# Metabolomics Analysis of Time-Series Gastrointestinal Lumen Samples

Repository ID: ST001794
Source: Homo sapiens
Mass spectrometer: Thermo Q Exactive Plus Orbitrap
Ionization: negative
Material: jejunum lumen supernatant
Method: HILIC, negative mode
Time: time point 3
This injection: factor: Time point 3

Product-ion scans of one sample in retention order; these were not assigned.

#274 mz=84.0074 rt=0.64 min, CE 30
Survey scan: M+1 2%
68.609	100
57.983	84
74.975	75

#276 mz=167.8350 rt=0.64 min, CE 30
132.866	100
167.835	23

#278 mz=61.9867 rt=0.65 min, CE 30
61.987	100

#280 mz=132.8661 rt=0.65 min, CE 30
132.866	100
98.924	1
66.055	1
57.936	1
102.141	1

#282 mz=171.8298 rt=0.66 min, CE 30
136.861	100
134.864	91
171.830	38

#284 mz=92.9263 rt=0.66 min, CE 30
92.926	100
75.815	16
75.564	12

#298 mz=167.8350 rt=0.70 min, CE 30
132.866	100
167.835	23

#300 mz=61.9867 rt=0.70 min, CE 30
61.987	100

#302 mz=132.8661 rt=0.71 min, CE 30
132.866	100
54.034	1
61.047	1

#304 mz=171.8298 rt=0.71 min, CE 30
136.861	100
134.864	98
171.830	45

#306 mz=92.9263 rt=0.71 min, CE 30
92.926	100
65.013	12
62.018	11

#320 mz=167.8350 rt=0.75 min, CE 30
132.866	100
167.835	20

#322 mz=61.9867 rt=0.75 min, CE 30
61.987	100

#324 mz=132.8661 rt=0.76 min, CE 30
132.866	100
114.955	2
52.516	1
78.735	1
69.144	1

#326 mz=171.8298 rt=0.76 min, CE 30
134.864	100
136.861	99
171.830	43

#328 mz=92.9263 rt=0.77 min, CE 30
92.927	100
55.339	13
67.046	13

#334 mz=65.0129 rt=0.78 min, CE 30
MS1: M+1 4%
65.013	100
61.207	1
58.913	1

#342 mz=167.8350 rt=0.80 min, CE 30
132.866	100
167.835	19

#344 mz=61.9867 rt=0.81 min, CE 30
61.987	100

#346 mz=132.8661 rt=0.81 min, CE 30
132.866	100
63.515	1
69.464	1
71.679	1
56.841	1
71.243	1
88.021	1

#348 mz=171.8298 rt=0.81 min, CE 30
134.864	100
136.861	95
171.830	45
115.919	2
99.924	2

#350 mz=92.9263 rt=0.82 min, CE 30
92.926	100
71.210	14
59.037	14

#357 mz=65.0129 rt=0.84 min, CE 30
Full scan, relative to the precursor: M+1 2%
65.013	100
54.166	1

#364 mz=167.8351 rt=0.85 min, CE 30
132.866	100
167.835	21

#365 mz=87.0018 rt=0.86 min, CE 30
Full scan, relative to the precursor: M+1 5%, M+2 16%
87.002	100

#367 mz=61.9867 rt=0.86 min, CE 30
61.987	100

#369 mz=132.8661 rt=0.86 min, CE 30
132.866	100
56.580	2
56.048	1
52.620	1

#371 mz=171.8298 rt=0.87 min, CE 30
136.861	100
134.864	96
171.830	44
115.919	3

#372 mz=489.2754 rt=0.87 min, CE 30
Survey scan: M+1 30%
283.109	100

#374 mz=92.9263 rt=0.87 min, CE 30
92.926	100
93.008	22
92.932	15
92.921	13

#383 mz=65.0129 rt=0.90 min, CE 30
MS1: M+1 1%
65.013	100
61.953	1
62.929	1

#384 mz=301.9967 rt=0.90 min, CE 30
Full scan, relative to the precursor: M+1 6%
301.997	100
231.994	80
112.000	22
55.918	3

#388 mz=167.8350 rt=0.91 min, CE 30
132.866	100
167.835	20

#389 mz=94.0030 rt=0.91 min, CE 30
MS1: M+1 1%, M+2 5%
94.003	100
64.005	27
60.933	16
59.218	15

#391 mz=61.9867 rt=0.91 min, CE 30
61.987	100

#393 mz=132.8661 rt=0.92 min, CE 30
132.866	100
127.667	1

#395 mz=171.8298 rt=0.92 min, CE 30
136.861	100
134.864	93
171.830	41
99.924	2

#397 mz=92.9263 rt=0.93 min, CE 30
92.926	100
65.013	21
88.428	17
61.537	17

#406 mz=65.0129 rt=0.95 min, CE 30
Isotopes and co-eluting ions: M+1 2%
65.013	100
60.256	1

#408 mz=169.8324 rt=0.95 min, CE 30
134.864	100
132.866	34
169.832	28

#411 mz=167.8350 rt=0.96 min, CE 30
132.866	100
167.835	20

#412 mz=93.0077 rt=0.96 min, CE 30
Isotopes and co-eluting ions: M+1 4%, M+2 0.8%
93.008	100
65.013	51
65.997	14
64.005	2

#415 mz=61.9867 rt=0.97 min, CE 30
61.987	100

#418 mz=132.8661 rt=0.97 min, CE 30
132.866	100
71.012	1
103.946	1
61.994	1

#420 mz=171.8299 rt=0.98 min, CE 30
136.861	100
134.864	93
171.830	38

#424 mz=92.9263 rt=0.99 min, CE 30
92.927	100
65.013	42
57.123	16
53.174	16
54.515	15
55.685	14

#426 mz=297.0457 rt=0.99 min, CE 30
297.046	100
149.008	14
264.984	14
281.016	7
217.084	7
217.049	1
282.994	1
106.892	1
84.101	1
126.902	1

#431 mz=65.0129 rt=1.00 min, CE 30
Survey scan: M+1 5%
65.013	100
52.075	1
56.904	1

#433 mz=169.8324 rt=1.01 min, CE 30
134.864	100
132.866	31
169.833	25

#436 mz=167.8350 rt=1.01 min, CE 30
132.866	100
167.835	21

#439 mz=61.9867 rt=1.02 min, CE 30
61.987	100

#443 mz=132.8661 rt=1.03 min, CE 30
132.866	100
78.097	1

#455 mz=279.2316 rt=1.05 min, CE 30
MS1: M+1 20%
279.232	100
69.806	1

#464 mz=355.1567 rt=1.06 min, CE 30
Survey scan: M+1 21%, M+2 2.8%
355.156	100
116.927	72
99.924	30
115.919	16
273.131	14
100.932	6
199.129	6
343.157	4
311.167	2
325.144	2
275.091	2
275.139	2
151.968	2
292.084	2

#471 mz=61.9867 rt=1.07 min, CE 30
61.987	100

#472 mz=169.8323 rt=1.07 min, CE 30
134.864	100
132.866	33
169.832	28

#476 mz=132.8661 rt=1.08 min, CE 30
132.866	100
52.627	2
115.000	1
76.146	1
58.473	1

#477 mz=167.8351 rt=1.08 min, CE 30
132.866	100
167.835	22

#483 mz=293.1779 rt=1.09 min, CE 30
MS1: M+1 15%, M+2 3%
293.178	100
96.958	32

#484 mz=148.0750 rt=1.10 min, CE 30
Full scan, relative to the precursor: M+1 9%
148.075	100
120.080	20
132.044	2
